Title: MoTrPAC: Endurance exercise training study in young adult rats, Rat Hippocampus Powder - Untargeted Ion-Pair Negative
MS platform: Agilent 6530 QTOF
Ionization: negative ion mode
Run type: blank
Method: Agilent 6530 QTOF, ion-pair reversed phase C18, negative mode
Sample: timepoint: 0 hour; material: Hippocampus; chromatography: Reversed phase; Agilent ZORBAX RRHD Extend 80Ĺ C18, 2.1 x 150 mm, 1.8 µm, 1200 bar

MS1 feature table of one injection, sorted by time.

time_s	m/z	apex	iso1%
179	752.895	1.2e3	-
179	704.976	9.1e2	-
179	710.871	8.6e2	-
179	538.928	8.2e2	-
180	712.885	1.0e3	-
180	612.903	9.5e2	-
180	744.992	8.4e2	-
180	452.918	7.5e2	-
180	735.925	7.4e2	-
181	634.889	1.4e3	-
181	556.877	8.9e2	-
182	564.984	9.4e2	-
182	578.912	9.0e2	-
183	734.919	1.5e3	-
183	540.971	1.5e3	-
183	550.952	1.3e3	-
183	738.948	1.1e3	-
183	374.926	8.6e2	-
183	528.899	8.5e2	-
183	502.891	8.5e2	-
183	570.846	8.2e2	-
183	617.912	8.0e2	-
184	117.929	1.5e3	-
184	554.873	1.3e3	-
184	436.949	1.3e3	-
184	512.929	1.2e3	-
184	594.940	1.1e3	-
184	613.920	1.1e3	-
184	632.877	1.0e3	-
184	628.869	9.9e2	-
184	834.898	9.6e2	-
184	778.899	9.2e2	-
184	620.925	8.7e2	-
184	772.904	8.5e2	-
184	514.952	7.8e2	-
185	593.953	1.5e3	-
185	600.952	1.4e3	-
185	614.922	1.2e3	-
185	816.922	1.1e3	-
185	711.893	9.3e2	-
